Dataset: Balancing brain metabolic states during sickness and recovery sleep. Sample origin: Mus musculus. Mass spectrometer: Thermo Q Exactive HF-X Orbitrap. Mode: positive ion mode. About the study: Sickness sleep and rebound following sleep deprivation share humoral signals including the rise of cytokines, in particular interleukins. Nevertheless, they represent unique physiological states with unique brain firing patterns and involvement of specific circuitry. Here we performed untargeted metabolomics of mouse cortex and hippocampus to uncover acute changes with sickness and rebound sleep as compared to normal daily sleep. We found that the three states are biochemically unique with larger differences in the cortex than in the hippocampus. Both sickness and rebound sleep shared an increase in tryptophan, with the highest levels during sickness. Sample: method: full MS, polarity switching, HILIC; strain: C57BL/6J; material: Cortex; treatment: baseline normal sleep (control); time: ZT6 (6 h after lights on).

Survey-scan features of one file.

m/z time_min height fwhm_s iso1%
154.1225 4.66 3.7e5 12 -
161.1000 4.66 3.5e5 18 -
280.1434 4.68 5.8e6 19 7
263.1293 4.68 3.1e6 19 10
425.1987 4.68 1.6e6 19 17
297.1699 4.68 1.6e6 19 -
424.2023 4.68 8.3e5 18 -
129.1045 4.68 6.8e5 7 -
152.1280 4.72 1.9e6 313 -
82.0650 4.72 8.0e5 21 -
154.1109 4.72 3.5e5 12 -
212.0896 4.72 3.2e5 32 -
135.1015 4.74 3.5e6 35 -
255.1434 4.74 2.4e6 20 -
176.1133 4.74 2.1e6 8 -
136.0636 4.74 3.2e5 13 -
101.0708 4.76 1.1e6 33 -
112.0868 4.76 8.1e5 4 -
137.0683 4.76 6.9e5 9 -
110.0712 4.76 6.6e5 4 -
85.0759 4.76 6.1e5 4 -
97.0759 4.76 4.4e5 4 -
103.0865 4.76 3.9e5 8 -
528.2618 4.76 3.9e5 25 -
219.1418 4.77 5.6e5 25 -
125.0361 4.77 3.2e5 20 -
402.1397 4.77 3.0e5 16 -
113.0344 4.79 5.8e6 15 -
245.0765 4.79 1.9e6 14 11
129.1045 4.79 1.1e6 7 -
137.0844 4.79 8.8e5 17 -
197.1130 4.81 5.3e6 8 5
171.1127 4.81 4.9e6 19 -
182.1603 4.81 1.1e6 15 -
267.0583 4.81 5.4e5 14 -
456.2456 4.81 2.9e5 21 -
218.1385 4.83 5.7e6 27 -
118.0861 4.83 2.8e6 36 -
104.1068 4.83 4.6e5 8 -
191.1025 4.83 3.8e5 19 -
205.0988 4.83 2.9e5 8 -
229.1544 4.85 7.5e5 30 -
190.0821 4.85 3.7e5 11 -
130.0861 4.87 1.9e6 7 6
98.0712 4.87 8.9e5 5 -
121.0822 4.93 5.3e5 7 -
121.0608 4.94 6.6e5 8 -
330.0592 4.96 2.2e6 38 12
122.0689 5.00 1.4e6 11 -
121.0745 5.02 7.0e5 17 -
102.0661 5.04 6.1e6 20 4
85.0760 5.04 2.9e6 6 -
273.0837 5.06 5.9e5 14 -
137.0593 5.06 3.5e5 24 -
197.0780 5.10 4.1e5 18 -
137.0324 5.10 3.9e5 17 -
240.1088 5.13 2.0e6 19 10
159.0276 5.13 5.4e5 15 -
121.0618 5.13 3.1e5 12 -
171.1126 5.15 4.4e6 8 -
302.1243 5.15 2.9e6 12 14
312.1514 5.17 4.1e6 12 4
138.0427 5.17 6.3e5 19 -
166.0816 5.17 3.3e5 18 -
167.0895 5.19 5.3e6 10 4
85.0759 5.19 1.4e6 5 -
122.0711 5.19 5.8e5 7 -
131.0490 5.19 4.7e5 16 -
107.0490 5.19 4.6e5 19 -
128.1013 5.21 2.5e6 16 -
112.0868 5.21 1.2e6 5 -
110.0712 5.21 8.9e5 5 -
126.1025 5.21 7.4e5 8 -
97.0760 5.21 6.8e5 6 -
139.0977 5.21 5.5e5 12 -
111.0916 5.21 5.4e5 6 -
137.0426 5.21 4.8e5 14 -
151.0979 5.21 4.8e5 8 -
153.1134 5.21 4.0e5 7 -
176.1192 5.21 3.8e5 12 -
128.0817 5.21 3.1e5 7 -
103.0541 5.23 2.2e6 17 8
140.0792 5.23 7.0e5 16 -
118.0650 5.23 6.5e5 21 -
149.0596 5.23 5.8e5 50 -
137.0332 5.23 3.6e5 20 -
198.0871 5.23 3.6e5 35 -
111.0809 5.25 3.3e6 17 -
152.1075 5.25 5.0e5 18 -
144.0807 5.25 4.3e5 15 -
137.0488 5.25 3.9e5 10 -
647.4577 5.25 3.9e5 59 -
137.0433 5.25 3.7e5 18 -
274.0916 5.25 3.4e5 38 -
85.0759 5.26 3.2e6 5 -
83.0603 5.26 2.1e6 42 -
204.1228 5.26 2.1e6 6 -
98.0712 5.26 1.4e6 10 -
99.0552 5.26 8.7e5 11 -
103.0865 5.26 7.1e5 6 -
158.0898 5.26 5.8e5 16 -
84.0556 5.26 5.0e5 10 -
166.0902 5.26 3.4e5 17 -
166.1032 5.26 3.3e5 19 -
125.0821 5.26 3.1e5 9 -
414.2445 5.26 3.0e5 19 -
176.1088 5.28 7.8e5 14 -
140.0817 5.28 7.8e5 5 -
114.0726 5.28 5.5e5 18 -
126.0661 5.28 5.5e5 6 -
138.0661 5.28 4.0e5 6 -
152.0817 5.28 3.3e5 5 -
129.1015 5.28 3.0e5 8 -
175.1101 5.30 5.6e6 3 -
194.0844 5.30 5.3e6 11 -
171.1126 5.30 5.2e6 8 -
176.1317 5.30 5.3e5 16 -
214.0906 5.32 2.7e6 12 -
176.1169 5.32 5.3e5 17 -
176.0945 5.32 5.2e5 19 -
135.1015 5.34 3.5e6 58 -
176.1097 5.34 6.5e5 6 -
489.3972 5.34 3.3e5 92 -
339.3445 5.34 3.2e5 36 -
175.1100 5.36 4.7e6 8 -
91.0542 5.36 9.1e5 221 -
301.1388 5.36 3.0e5 16 -
171.1126 5.38 5.7e6 5 -
125.0709 5.38 5.0e6 83 -
516.4251 5.38 1.6e6 123 -
313.1752 5.38 4.2e5 131 -
254.1231 5.38 3.7e5 24 -
194.0844 5.40 5.4e6 10 -
219.0973 5.40 4.4e6 19 8
144.1018 5.40 1.6e6 19 -
76.0756 5.40 6.2e5 17 -
212.1188 5.40 4.1e5 42 -
488.3937 5.42 9.6e5 105 -
212.0888 5.42 5.7e5 19 -
169.0842 5.42 4.0e5 12 -
184.0603 5.42 3.3e5 31 -
171.1127 5.43 5.7e6 5 -
89.0790 5.43 5.5e5 42 -
118.0861 5.45 4.9e6 8 -
239.1387 5.45 4.8e6 17 -
130.0498 5.45 4.3e6 18 5
85.0760 5.45 7.1e5 5 -
517.4287 5.49 5.5e5 63 -
237.0966 5.51 7.5e5 27 -
219.0861 5.55 1.2e6 26 -
179.0927 5.55 4.8e5 10 -
98.0712 5.59 4.4e6 5 -
101.0709 5.59 2.2e6 22 -
140.0818 5.59 1.5e6 6 -
112.0868 5.59 1.5e6 6 -
84.0556 5.59 1.1e6 6 -
110.0712 5.59 1.0e6 5 -
113.0709 5.59 1.0e6 7 -
137.0821 5.59 9.3e5 8 -
97.0760 5.59 8.4e5 7 -
102.0661 5.59 7.2e5 6 -
126.0661 5.59 6.8e5 6 -
122.0712 5.59 6.0e5 8 -
117.0657 5.59 5.4e5 7 -
73.0760 5.59 5.3e5 7 -
156.0767 5.59 5.0e5 5 -
138.0661 5.59 4.9e5 6 -
136.0869 5.59 4.8e5 8 -
129.0658 5.59 4.7e5 28 -
128.0818 5.59 4.7e5 6 -
152.0818 5.59 4.6e5 6 -
123.0665 5.59 4.6e5 12 -
125.0821 5.59 4.4e5 7 -
167.0927 5.59 4.3e5 10 -
89.0709 5.59 4.1e5 7 -
87.0553 5.59 3.9e5 5 -
127.0865 5.59 3.6e5 10 -
163.0977 5.59 3.5e5 10 -
205.1262 5.60 3.6e6 8 -
112.0504 5.64 2.2e6 7 -
280.1387 5.64 3.2e5 15 -
98.0712 5.66 3.2e6 5 -
112.0869 5.66 1.7e6 5 -
110.0712 5.66 8.4e5 5 -
85.0760 5.68 1.9e6 5 -
103.0865 5.68 5.5e5 3 -
194.0481 5.68 3.7e5 25 -
239.1387 5.72 4.7e6 112 12
112.0505 5.72 2.5e6 9 4
228.0976 5.72 5.5e5 12 -
292.1498 5.72 3.3e5 29 -
241.1543 5.74 3.4e6 90 -
212.0889 5.74 6.9e5 29 -
172.0603 5.74 5.8e5 32 -
184.0637 5.74 4.5e5 17 -
663.4524 5.74 3.4e5 53 -
130.0498 5.76 4.4e6 19 -
85.0760 5.79 2.2e6 5 -
112.0868 5.79 1.6e6 5 -
110.0712 5.79 1.1e6 5 -
